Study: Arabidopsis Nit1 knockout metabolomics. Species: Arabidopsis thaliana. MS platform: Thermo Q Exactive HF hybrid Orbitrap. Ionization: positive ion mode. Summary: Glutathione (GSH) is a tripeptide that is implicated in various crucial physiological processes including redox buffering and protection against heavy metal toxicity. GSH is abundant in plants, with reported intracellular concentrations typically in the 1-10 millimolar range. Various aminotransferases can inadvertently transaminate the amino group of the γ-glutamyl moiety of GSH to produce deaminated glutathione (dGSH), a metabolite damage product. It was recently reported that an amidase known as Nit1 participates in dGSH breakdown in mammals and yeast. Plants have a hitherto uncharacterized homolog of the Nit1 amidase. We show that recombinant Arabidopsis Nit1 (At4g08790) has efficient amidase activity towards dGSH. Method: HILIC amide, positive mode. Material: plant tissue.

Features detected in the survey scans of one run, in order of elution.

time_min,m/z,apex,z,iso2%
10.03,584.090,5.1e6,1,5
10.03,316.978,2.9e6,1,30
10.03,355.980,2.7e6,-,-
10.03,337.970,2.2e6,-,-
10.03,91.542,2.2e6,-,-
10.03,82.014,2.2e6,-,-
10.03,146.030,2.1e6,1,21
10.03,171.044,1.8e6,-,-
10.03,356.982,1.3e6,-,-
10.03,423.955,1.3e6,-,-
10.03,378.996,1.3e6,-,-
10.03,357.977,1.2e6,-,-
10.03,170.046,1.2e6,-,-
10.03,73.532,1.0e6,-,-
10.03,68.982,1.0e6,-,-
10.03,94.545,9.6e5,-,-
10.03,338.971,9.5e5,-,-
10.04,202.997,7.9e6,1,13
10.04,422.037,3.6e6,1,-
10.04,112.112,3.2e6,-,-
10.04,221.008,3.1e6,1,12
10.04,83.536,2.1e6,-,-
10.04,83.038,1.4e6,-,-
10.04,179.981,9.6e5,-,-
10.06,427.096,1.1e6,-,-
10.10,112.112,8.2e6,-,-
10.10,147.163,3.8e6,-,-
10.10,275.208,2.2e6,1,-
10.10,218.187,2.0e6,1,-
10.10,131.129,1.8e6,-,-
10.10,261.193,1.7e6,-,-
10.10,84.081,1.1e6,-,-
10.10,164.074,1.1e6,-,-
10.10,310.993,9.5e5,-,-
10.10,318.068,4.3e6,2,-
10.10,156.077,3.0e6,1,-
10.10,308.081,2.9e6,2,-
10.10,635.129,2.7e6,1,23
10.10,337.172,1.1e6,-,-
10.10,263.088,1.1e6,-,-
10.11,147.076,2.0e6,-,-
10.11,319.067,1.1e6,2,-
10.12,130.050,3.3e6,-,-
10.12,466.204,1.8e6,1,-
10.13,72.081,3.3e6,-,-
10.13,278.573,1.2e6,2,-
10.13,278.208,1.1e6,-,-
10.13,556.138,9.6e5,1,-
10.14,88.076,5.8e6,-,-
10.14,123.055,2.3e6,1,-
10.14,808.923,1.9e6,-,-
10.14,718.821,1.7e6,3,-
10.14,744.084,1.3e6,1,-
10.15,808.798,2.1e6,-,-
10.15,808.672,1.7e6,-,-
10.15,718.932,1.6e6,-,-
10.15,808.547,1.5e6,2,-
10.15,718.709,9.7e5,3,-
10.17,234.182,2.5e6,1,-
10.17,123.055,2.0e6,-,-
10.18,74.097,1.8e6,-,-
10.18,388.110,1.0e6,2,-
10.19,110.009,7.4e6,-,-
10.21,536.183,1.8e6,1,-
10.25,128.019,3.6e6,-,-
10.25,118.065,1.7e6,-,-
10.26,88.076,5.5e6,-,-
10.27,110.009,3.6e6,-,-
10.29,112.112,3.5e6,-,-
10.30,72.081,4.1e6,-,-
10.32,143.997,5.7e6,-,-
10.32,214.918,2.4e6,-,-
10.33,255.944,2.1e6,1,-
10.33,74.097,1.8e6,1,-
10.33,185.024,1.5e6,-,-
10.33,232.928,9.8e5,-,-
10.33,148.172,9.8e5,-,-
10.35,88.076,5.9e6,-,-
10.36,112.112,7.9e6,1,-
10.36,147.163,3.5e6,-,-
10.36,102.055,2.4e6,-,-
10.36,168.016,1.1e6,-,-
10.40,112.112,6.2e6,-,-
10.40,118.065,1.9e6,-,-
10.42,84.960,7.4e6,-,-
10.43,309.222,1.6e6,-,-
10.44,203.223,3.7e6,1,-
10.44,88.076,5.7e6,-,-
10.44,84.045,2.1e6,-,-
10.44,102.055,2.0e6,-,-
10.47,112.112,5.1e6,-,-
10.47,74.060,1.4e6,-,-
10.50,84.960,5.2e6,-,-
10.50,74.097,1.8e6,-,-
10.51,88.076,5.4e6,-,-
10.51,143.997,1.8e6,-,-
10.53,437.070,1.1e6,1,-
10.55,84.960,3.9e6,-,-
10.56,88.076,5.9e6,-,-
10.56,123.055,2.1e6,1,-
10.57,72.081,2.5e6,-,-
10.58,74.097,1.8e6,-,-
10.58,125.986,7.8e6,-,-
10.58,112.112,4.1e6,-,-
10.58,102.055,1.9e6,-,-
10.60,84.960,3.3e6,-,-
10.61,74.097,1.9e6,-,-
10.65,84.960,2.9e6,-,-
10.66,112.112,3.4e6,-,-
10.66,118.086,3.0e6,-,-
10.66,102.055,1.8e6,-,-
10.66,72.081,1.8e6,-,-
10.70,214.101,9.9e5,-,-
10.71,130.050,3.0e6,-,-
10.71,84.960,2.7e6,-,-
10.71,88.076,6.2e6,-,-
10.71,74.097,2.0e6,-,-
10.72,84.045,2.0e6,-,-
10.72,61.040,1.4e6,-,-
10.75,74.097,1.9e6,-,-
10.77,84.960,2.3e6,-,-
10.78,125.986,4.8e6,-,-
10.80,84.960,2.0e6,-,-
10.83,125.986,4.8e6,-,-
10.83,112.112,2.8e6,-,-
10.86,116.071,1.3e6,-,-
10.87,88.076,6.4e6,-,-
10.87,112.112,2.5e6,-,-
10.87,84.045,2.2e6,-,-
10.87,102.055,2.0e6,-,-
10.87,74.097,1.9e6,-,-
10.87,123.055,1.6e6,-,-
10.87,74.060,1.5e6,-,-
10.87,61.040,1.4e6,-,-
10.89,84.960,1.8e6,-,-
10.90,130.050,3.0e6,-,-
10.92,163.133,2.5e6,-,-
10.95,118.086,3.5e6,-,-
10.95,112.112,2.7e6,-,-
10.95,175.119,2.3e6,-,-
10.95,84.045,2.1e6,-,-
10.96,147.076,1.3e6,-,-
10.96,84.960,1.7e6,-,-
10.99,88.076,6.1e6,-,-
11.00,116.071,1.4e6,-,-
11.02,130.050,3.1e6,-,-
11.05,88.076,6.3e6,-,-
11.06,118.086,3.5e6,-,-
11.06,84.045,2.2e6,-,-
11.06,116.071,1.2e6,-,-
11.07,84.960,1.3e6,-,-
11.10,129.139,4.8e6,-,-
11.10,102.055,1.8e6,-,-
11.10,123.055,1.3e6,-,-
11.15,263.088,1.0e6,-,-
11.16,102.055,1.6e6,-,-
11.16,177.087,1.3e6,-,-
11.16,123.055,1.2e6,-,-
11.20,84.045,2.1e6,-,-
11.20,102.055,1.8e6,-,-
11.20,61.040,1.6e6,-,-
11.22,84.045,1.9e6,-,-
11.23,130.050,3.0e6,-,-
11.24,74.097,1.6e6,-,-
11.24,102.055,1.5e6,-,-
11.26,214.080,9.9e5,-,-
11.29,102.055,1.7e6,-,-
11.29,61.040,1.6e6,-,-
11.30,130.050,3.0e6,-,-
11.30,118.065,1.6e6,-,-
11.31,167.013,1.1e6,-,-
11.31,118.065,1.7e6,-,-
11.34,88.076,7.2e6,-,-
11.34,61.040,2.0e6,-,-
11.34,132.048,9.8e5,-,-
11.35,84.045,2.2e6,-,-
11.36,118.086,3.7e6,1,-
11.36,125.986,2.0e6,-,-
11.36,74.097,1.8e6,-,-
11.36,118.065,1.6e6,-,-
11.36,146.081,1.4e6,1,5
11.39,102.055,1.9e6,-,-
11.39,132.048,9.7e5,-,-
11.40,61.040,1.9e6,-,-
11.40,74.060,1.3e6,-,-
11.41,130.050,3.0e6,-,-
11.41,84.045,2.2e6,-,-
11.41,102.055,1.6e6,-,-
11.41,123.055,1.5e6,-,-
11.43,74.097,1.6e6,-,-
11.43,74.060,1.3e6,-,-
11.48,84.045,2.2e6,-,-
11.48,118.065,1.5e6,-,-
11.48,146.081,1.5e6,-,-
11.52,118.086,3.5e6,-,-
11.53,130.050,3.1e6,-,-
11.53,118.065,1.7e6,-,-
11.53,145.050,1.0e6,-,-
11.54,84.045,2.2e6,-,-
11.54,102.055,1.9e6,-,-
